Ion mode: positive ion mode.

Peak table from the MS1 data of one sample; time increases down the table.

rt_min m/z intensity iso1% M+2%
15.48 507.271 7.0e1 - -
15.48 633.600 4.5e1 - -
15.48 605.581 4.4e1 - -
15.48 383.282 4.1e1 - -
15.48 611.634 3.6e1 - -
15.48 507.471 3.2e1 - -
15.48 478.440 2.6e1 - -
15.48 724.672 1.4e1 - -
15.49 553.546 5.7e1 - -
15.49 630.594 5.4e1 - -
15.49 595.603 4.4e1 - -
15.49 468.461 3.6e1 - -
15.49 615.571 3.1e1 - -
15.49 682.634 2.7e1 - -
15.49 696.673 2.4e1 - -
15.49 519.479 2.3e1 - -
15.49 284.911 1.9e1 - -
15.50 632.610 7.3e1 - -
15.50 560.519 7.0e1 - -
15.50 535.506 3.6e1 - -
15.50 226.955 3.2e1 - -
15.50 138.975 2.8e1 - -
15.50 651.673 2.7e1 - -
15.51 650.656 6.7e1 - -
15.51 145.957 5.3e1 - -
15.51 609.607 5.2e1 - -
15.51 593.579 4.8e1 - -
15.51 101.507 3.9e1 - -
15.51 688.684 3.2e1 - -
15.51 165.991 2.8e1 - -
15.51 447.241 2.1e1 - -
15.51 136.020 1.5e1 - -
15.52 496.490 6.6e1 - -
15.52 541.547 4.1e1 - -
15.52 518.459 4.1e1 - -
15.52 530.467 2.8e1 - -
15.52 533.482 2.5e1 - -
15.52 100.960 2.0e1 - -
15.52 643.585 1.8e1 - -
15.53 644.609 5.9e1 - -
15.53 600.543 5.7e1 - -
15.53 625.641 3.6e1 - -
15.53 527.230 3.0e1 - -
15.53 613.546 2.2e1 - -
15.53 731.710 1.8e1 - -
15.53 490.434 1.8e1 - -
15.53 498.500 6.3e1 35 -
15.53 516.435 1.9e1 - -
15.53 101.966 1.4e1 - -
15.53 186.147 1.4e1 - -
15.54 596.600 6.9e1 - -
15.54 482.464 5.1e1 - -
15.54 607.600 5.1e1 - -
15.54 527.532 3.9e1 - -
15.54 142.990 3.3e1 - -
15.54 470.465 3.2e1 - -
15.54 659.629 3.0e1 - -
15.54 521.485 3.0e1 - -
15.54 687.657 2.5e1 - -
15.54 508.277 2.5e1 - -
15.54 734.723 1.8e1 - -
15.55 560.510 7.4e1 - -
15.55 144.984 6.4e1 - -
15.55 512.516 5.4e1 - -
15.55 575.531 4.8e1 - -
15.55 674.658 4.7e1 - -
15.55 529.250 2.6e1 - -
15.55 528.444 1.6e1 - -
15.56 546.499 7.5e1 - -
15.56 223.991 5.2e1 - -
15.56 615.559 3.7e1 - -
15.56 651.650 3.6e1 - -
15.56 700.658 2.7e1 - -
15.57 551.540 5.3e1 - -
15.57 680.683 3.5e1 - -
15.57 500.506 2.7e1 - -
15.57 639.661 2.3e1 - -
15.57 486.495 1.8e1 - -
15.57 284.906 1.7e1 - -
15.58 660.634 5.8e1 - -
15.58 537.519 5.3e1 - -
15.58 658.630 4.8e1 - -
15.58 637.646 4.3e1 - -
15.58 480.457 3.7e1 - -
15.58 692.702 3.6e1 - -
15.58 643.601 2.7e1 - -
15.58 472.477 2.2e1 - -
15.58 701.664 2.1e1 - -
15.58 738.678 1.6e1 - -
15.58 117.959 1.4e1 - -
15.58 571.483 1.3e1 - -
15.58 140.995 7.6e1 - -
15.58 630.597 6.8e1 - -
15.58 506.469 5.4e1 - -
15.58 539.527 4.5e1 - -
15.58 617.582 4.4e1 - -
15.58 598.630 3.3e1 - -
15.58 456.450 2.2e1 - -
15.58 726.700 2.0e1 - -
15.59 144.979 6.0e1 - -
15.59 685.642 2.2e1 - -
15.59 570.474 1.7e1 - -
15.59 731.727 1.5e1 - -
15.59 506.251 1.4e1 - -
15.60 512.511 7.3e1 - -
15.60 546.509 6.0e1 - -
15.60 577.555 5.5e1 - -
15.60 678.670 4.9e1 - -
15.60 547.504 3.9e1 - -
15.60 535.507 3.9e1 - -
15.60 570.580 3.6e1 - -
15.60 531.462 1.8e1 - -
15.61 581.585 7.1e1 - -
15.61 651.666 3.3e1 - -
15.61 101.967 1.4e1 - -
15.62 520.488 7.1e1 - -
15.62 605.573 4.9e1 - -
15.62 558.502 4.6e1 - -
15.62 704.697 4.3e1 - -
15.62 518.467 3.9e1 - -
15.62 509.491 3.8e1 - -
15.62 556.569 3.7e1 - -
15.62 519.472 2.3e1 - -
15.62 712.692 1.9e1 - -
15.62 138.973 1.9e1 - -
15.62 453.783 1.4e1 - -
15.63 632.600 7.0e1 - -
15.63 670.625 4.4e1 - -
15.63 615.559 3.5e1 - -
15.63 458.468 1.9e1 - -
15.63 740.714 1.3e1 - -
15.63 129.985 1.3e1 - -
15.64 672.645 4.5e1 - -
15.64 730.714 2.3e1 - -
15.64 657.620 2.3e1 - -
15.64 630.584 6.9e1 - -
15.64 551.532 6.5e1 - -
15.64 563.527 5.6e1 - -
15.64 498.504 5.3e1 - -
15.64 182.959 5.3e1 - -
15.64 623.623 4.8e1 - -
15.64 595.597 4.6e1 - -
15.64 661.640 4.1e1 - -
15.64 569.577 4.0e1 - -
15.64 718.717 3.8e1 - -
15.64 647.621 3.7e1 - -
15.64 103.957 2.5e1 - -
15.64 543.555 2.4e1 - -
15.64 478.436 2.2e1 45 -
15.65 539.534 5.3e1 - -
15.65 523.503 4.6e1 - -
15.65 115.966 3.4e1 - -
15.65 492.454 3.4e1 - -
15.65 699.669 2.5e1 - -
15.65 529.250 2.4e1 - -
15.65 495.477 2.2e1 - -
15.65 715.175 1.4e1 - -
15.66 535.519 3.5e1 - -
15.66 584.608 3.1e1 - -
15.66 513.521 3.0e1 - -
15.66 245.879 2.1e1 - -
15.67 660.641 7.0e1 - -
15.67 532.481 5.3e1 - -
15.67 686.648 4.7e1 - -
15.67 603.573 4.6e1 - -
15.67 544.488 3.4e1 - -
15.67 625.642 3.4e1 - -
15.67 720.726 2.7e1 - -
15.67 487.355 2.5e1 - -
15.68 660.633 7.1e1 - -
15.68 496.482 6.3e1 - -
15.68 558.496 4.3e1 - -
15.68 511.501 3.4e1 - -
15.68 597.629 2.8e1 - -
15.68 140.961 1.5e1 - -
15.68 421.333 1.3e1 - -
15.69 664.662 6.7e1 - -
15.69 223.992 3.5e1 - -
15.69 579.565 6.4e1 - -
15.69 591.563 6.0e1 - -
15.69 586.533 6.0e1 - -
15.69 678.693 4.9e1 - -
15.69 649.640 4.4e1 - -
15.69 561.516 3.8e1 - -
15.69 701.663 2.6e1 - -
15.69 440.425 1.3e1 - -
15.70 572.504 5.0e1 - -
15.70 484.484 4.8e1 - -
15.70 494.464 4.7e1 - -
15.70 527.540 3.3e1 - -
15.70 385.354 2.6e1 - -
15.70 101.010 2.5e1 - -
15.70 500.520 2.4e1 - -
15.70 454.443 2.0e1 - -
15.70 695.717 1.6e1 - -
15.70 617.410 1.6e1 - -
15.71 567.564 7.0e1 - -
15.71 593.584 6.7e1 - -
15.71 565.552 6.6e1 - -
15.71 642.596 5.7e1 - -
